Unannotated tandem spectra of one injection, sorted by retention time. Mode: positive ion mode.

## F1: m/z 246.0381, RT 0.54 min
{84.0818, 41}
{95.0886, 20}
{114.1062, 18}
{116.0715, 63}
{131.0579, 17}
{147.1118, 29}
{158.0935, 17}
{176.1154, 29}
{182.1190, 21}
{185.1796, 17}
{199.1273, 25}
{200.1283, 37}
{202.1048, 18}
{222.0400, 17}
{228.1220, 71}
{229.1567, 19}
{237.0500, 19}
{246.0368, 100}

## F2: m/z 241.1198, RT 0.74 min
{84.0824, 10}
{90.0405, 12}
{104.9824, 6}
{127.0499, 100}
{134.9975, 7}
{135.0305, 6}
{136.0390, 5}
{138.0836, 9}
{150.9861, 4}
{163.0782, 11}
{170.0936, 8}
{176.9867, 8}
{192.0007, 12}
{194.0869, 9}
{198.1081, 8}
{209.1488, 8}
{213.1545, 7}

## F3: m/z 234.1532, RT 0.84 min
{75.0647, 6}
{86.0943, 42}
{87.1016, 17}
{101.0713, 23}
{113.0699, 10}
{124.0764, 9}
{124.1117, 9}
{132.1034, 100}
{133.1051, 27}
{134.1085, 7}
{153.0013, 8}
{169.1304, 15}
{187.1168, 11}
{187.1459, 82}
{188.1452, 13}
{190.0901, 7}
{214.8974, 7}
{215.1436, 21}

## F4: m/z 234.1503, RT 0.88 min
{86.0969, 23}
{119.0461, 7}
{119.0842, 5}
{124.1151, 6}
{126.1266, 9}
{132.1022, 100}
{133.1045, 5}
{151.0742, 7}
{163.0257, 6}
{169.1354, 5}
{172.0783, 6}
{187.1438, 85}
{188.1465, 6}
{204.9941, 6}
{215.1389, 45}
{215.9662, 5}
{218.1439, 7}
{234.1483, 15}

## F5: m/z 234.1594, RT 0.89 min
{84.0449, 11}
{86.0948, 46}
{119.0536, 8}
{130.0847, 13}
{132.1025, 100}
{169.1358, 10}
{170.1376, 8}
{173.0883, 10}
{177.1671, 8}
{187.1467, 51}
{188.1378, 10}
{188.9262, 9}
{215.0850, 15}
{215.1377, 57}
{216.1215, 17}
{222.9620, 11}
{231.9573, 9}
{232.1233, 16}

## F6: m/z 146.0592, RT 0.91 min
{100.1088, 7}
{117.0688, 10}
{122.0125, 8}
{126.0442, 10}
{129.0488, 11}
{146.0593, 100}

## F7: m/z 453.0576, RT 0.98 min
{116.0528, 9}
{158.0309, 10}
{189.1823, 11}
{219.0214, 10}
{219.1170, 9}
{220.9919, 10}
{236.0234, 10}
{246.0047, 11}
{254.0336, 18}
{256.0540, 12}
{264.0164, 13}
{282.0287, 100}
{283.0382, 15}
{365.0773, 9}
{380.9626, 10}
{393.0391, 20}
{450.2108, 10}
{451.1962, 10}

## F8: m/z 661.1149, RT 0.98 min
{218.0119, 24}
{220.0098, 11}
{220.0299, 21}
{238.0389, 15}
{246.0112, 16}
{254.0350, 25}
{264.0194, 66}
{282.0277, 51}
{283.0272, 11}
{286.0158, 15}
{393.0370, 14}
{413.0090, 13}
{453.0576, 100}
{454.0625, 48}
{454.5479, 25}
{455.0691, 16}
{471.0701, 35}
{472.0599, 14}

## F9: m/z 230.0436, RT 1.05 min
{129.1072, 9}
{130.0825, 18}
{147.1143, 15}
{159.0395, 8}
{161.0910, 8}
{162.0513, 6}
{167.0700, 7}
{168.1368, 17}
{183.1469, 11}
{185.0085, 9}
{186.1138, 9}
{189.0057, 6}
{197.0268, 7}
{200.0036, 6}
{203.0507, 8}
{222.0131, 9}
{228.0525, 9}
{230.0426, 100}

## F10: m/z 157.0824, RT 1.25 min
{87.0650, 7}
{97.0662, 15}
{112.0747, 5}
{124.9992, 6}
{142.9831, 5}
{148.0133, 7}
{154.0380, 11}
{157.0820, 100}

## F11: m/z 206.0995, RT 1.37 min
{115.0610, 2}
{117.0608, 2}
{118.0646, 16}
{121.0953, 2}
{132.0818, 6}
{133.0852, 3}
{142.0653, 6}
{144.0790, 11}
{146.0603, 46}
{147.0643, 2}
{159.0924, 16}
{160.0757, 3}
{170.0613, 3}
{176.9934, 2}
{182.9668, 3}
{183.0042, 2}
{188.0701, 100}
{189.0723, 10}

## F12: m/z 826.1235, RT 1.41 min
{131.8311, 4}
{147.0648, 4}
{188.0693, 24}
{189.0722, 9}
{205.0971, 16}
{206.0175, 4}
{267.0583, 4}
{331.9540, 5}
{436.4474, 5}
{456.9231, 4}
{621.9166, 4}
{622.0302, 100}
{622.3636, 4}
{623.0344, 9}
{681.1413, 7}
{712.1066, 4}
{746.0292, 4}
{779.9960, 4}

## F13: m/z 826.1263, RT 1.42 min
{146.0628, 9}
{188.0703, 47}
{205.0977, 53}
{206.1024, 7}
{274.9318, 7}
{317.9424, 7}
{408.4220, 6}
{475.9925, 9}
{539.7628, 7}
{539.9995, 16}
{572.5175, 7}
{602.4957, 6}
{611.2347, 8}
{622.0270, 100}
{623.0409, 15}
{644.0345, 7}
{659.0662, 7}
{714.9159, 6}

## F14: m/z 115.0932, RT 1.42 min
{74.9339, 23}
{79.0520, 62}
{104.9824, 24}
{113.0337, 15}
{115.0937, 100}

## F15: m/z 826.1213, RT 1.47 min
{127.0055, 4}
{132.0804, 5}
{158.0244, 5}
{188.0693, 24}
{190.0722, 7}
{205.0964, 24}
{210.1212, 4}
{246.9166, 4}
{312.0077, 5}
{353.9455, 5}
{472.4976, 6}
{477.9825, 6}
{497.0562, 4}
{540.0117, 7}
{622.0286, 100}
{623.0302, 27}
{624.0524, 7}
{755.9791, 4}

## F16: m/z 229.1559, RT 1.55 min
{85.9581, 7}
{86.0961, 100}
{104.1077, 4}
{115.8633, 5}
{116.0277, 5}
{116.0693, 86}
{118.0801, 7}
{129.1059, 5}
{140.9883, 7}
{167.0668, 5}
{182.0783, 6}
{184.0445, 4}
{185.1616, 5}
{195.0448, 4}
{201.0061, 9}
{212.1264, 7}
{213.1246, 5}
{229.1543, 57}

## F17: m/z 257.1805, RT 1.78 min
{89.0587, 38}
{90.0643, 2}
{129.0639, 1}
{133.0865, 27}
{134.0866, 3}
{137.0612, 1}
{151.0940, 3}
{168.0677, 1}
{177.1128, 3}
{195.1218, 3}
{195.1569, 1}
{198.1296, 1}
{203.1034, 1}
{239.1479, 100}
{239.2980, 1}
{240.1512, 11}
{241.1546, 4}
{250.9457, 1}

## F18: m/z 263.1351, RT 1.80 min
{86.0973, 11}
{122.0697, 3}
{148.0560, 4}
{159.0928, 8}
{165.9158, 4}
{173.0061, 4}
{193.0956, 4}
{195.0601, 5}
{207.1179, 6}
{238.9471, 5}
{245.0924, 10}
{258.1330, 4}
{261.0216, 4}
{261.0953, 7}
{261.1309, 100}
{263.1364, 32}

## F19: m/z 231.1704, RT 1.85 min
{86.0960, 61}
{95.0002, 10}
{101.0084, 8}
{109.0623, 8}
{116.0720, 29}
{117.0726, 24}
{121.1016, 12}
{139.0526, 10}
{159.0818, 12}
{186.8969, 13}
{200.0222, 9}
{207.0226, 11}
{212.1179, 9}
{213.1553, 16}
{217.0727, 8}
{221.0695, 10}
{229.1559, 15}
{231.1718, 100}

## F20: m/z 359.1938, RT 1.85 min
{112.0844, 11}
{116.0703, 12}
{129.0514, 11}
{129.0989, 9}
{146.9929, 11}
{174.1149, 9}
{195.1027, 13}
{215.1176, 11}
{227.0171, 11}
{267.1742, 18}
{268.1791, 18}
{270.1120, 12}
{295.1736, 14}
{299.0491, 9}
{313.1891, 15}
{328.0410, 9}
{352.4031, 10}
{359.1962, 100}

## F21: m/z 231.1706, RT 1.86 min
{86.0962, 42}
{87.1002, 14}
{88.1046, 8}
{116.0730, 30}
{117.0748, 21}
{129.1033, 18}
{130.0609, 7}
{132.1002, 9}
{167.0867, 8}
{175.0191, 6}
{184.1466, 6}
{207.0435, 7}
{210.0069, 7}
{212.1254, 9}
{221.0771, 11}
{226.0799, 6}
{229.1535, 10}
{231.1717, 100}

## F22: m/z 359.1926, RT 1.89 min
{84.0493, 7}
{116.0705, 20}
{139.0510, 6}
{191.0710, 11}
{199.1822, 13}
{204.0668, 6}
{215.1425, 15}
{227.1008, 14}
{243.1363, 16}
{252.1955, 8}
{256.2972, 7}
{267.1766, 11}
{293.0581, 7}
{313.1843, 21}
{314.1899, 15}
{348.6914, 6}
{357.2209, 6}
{359.1926, 100}

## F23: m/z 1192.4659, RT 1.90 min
{111.0454, 8}
{126.0541, 10}
{171.0674, 15}
{189.0769, 13}
{204.0861, 100}
{315.6925, 8}
{392.1553, 34}
{393.1621, 7}
{614.2487, 9}
{629.9835, 8}
{714.4584, 7}
{718.5258, 7}
{783.3160, 20}
{936.0475, 7}
{936.3038, 7}
{987.4168, 7}
{993.2279, 8}
{1054.5178, 7}

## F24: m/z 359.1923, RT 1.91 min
{86.0992, 11}
{116.0712, 10}
{128.0724, 9}
{156.0651, 9}
{167.0778, 9}
{200.1280, 8}
{203.0744, 10}
{215.1347, 10}
{267.1862, 19}
{302.1042, 11}
{313.1871, 13}
{317.0651, 9}
{321.1453, 9}
{326.3872, 10}
{335.2041, 8}
{340.1823, 10}
{342.1854, 8}
{359.1891, 100}

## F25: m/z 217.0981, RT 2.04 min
{81.0577, 6}
{84.0842, 8}
{121.1004, 6}
{134.0388, 6}
{143.0744, 4}
{144.0817, 100}
{145.0822, 10}
{147.0625, 4}
{176.0361, 4}
{177.0999, 6}
{179.1062, 4}
{183.0879, 8}
{217.1011, 43}

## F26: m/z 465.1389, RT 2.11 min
{77.0018, 6}
{89.0601, 7}
{141.0674, 6}
{151.0346, 11}
{187.0836, 6}
{199.0970, 7}
{214.9688, 6}
{280.9898, 7}
{283.1229, 7}
{283.1737, 12}
{291.0927, 8}
{302.1120, 6}
{317.1079, 6}
{318.1292, 7}
{357.1354, 11}
{386.3092, 6}
{461.9323, 7}
{465.1382, 100}

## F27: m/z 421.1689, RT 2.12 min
{89.0599, 5}
{118.0893, 8}
{158.0704, 6}
{172.0753, 6}
{180.0639, 5}
{194.0585, 5}
{265.0673, 5}
{303.2715, 6}
{327.2093, 12}
{342.6804, 7}
{361.1459, 5}
{371.1345, 7}
{404.0239, 5}
{410.1485, 5}
{418.6759, 6}
{418.9463, 5}
{419.2603, 6}
{421.1697, 100}

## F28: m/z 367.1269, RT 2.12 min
{120.0789, 20}
{145.0188, 18}
{175.1139, 9}
{187.0361, 9}
{189.0503, 14}
{207.0546, 18}
{219.1494, 31}
{233.0667, 16}
{249.1447, 9}
{250.1238, 10}
{251.0822, 32}
{251.1548, 10}
{277.0948, 45}
{281.1612, 10}
{321.1265, 100}
{322.1239, 26}
{365.1641, 13}
{367.1251, 10}

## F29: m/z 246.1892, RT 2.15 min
{84.0803, 2}
{86.0965, 100}
{87.0995, 7}
{116.0683, 2}
{124.9890, 2}
{125.0100, 2}
{130.0924, 2}
{132.1009, 12}
{135.0731, 2}
{136.0764, 2}
{141.0888, 2}
{159.0603, 2}
{182.0613, 2}
{199.1144, 2}
{209.1152, 2}
{210.1444, 2}
{219.1497, 2}
{246.1912, 7}

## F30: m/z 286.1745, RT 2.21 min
{86.0963, 25}
{98.0946, 10}
{116.0696, 100}
{128.0627, 10}
{138.1290, 7}
{143.1159, 48}
{144.0402, 11}
{152.0555, 8}
{157.0658, 12}
{171.1077, 10}
{177.0003, 8}
{192.9620, 7}
{196.0716, 9}
{215.1196, 9}
{226.0329, 8}
{227.0461, 9}
{234.0424, 8}
{268.0842, 10}

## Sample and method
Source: Homo sapiens
Acquired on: maXis
Study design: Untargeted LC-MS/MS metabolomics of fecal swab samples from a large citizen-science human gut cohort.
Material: feces
Extract: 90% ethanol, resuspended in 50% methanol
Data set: AmericanGut3K dataset
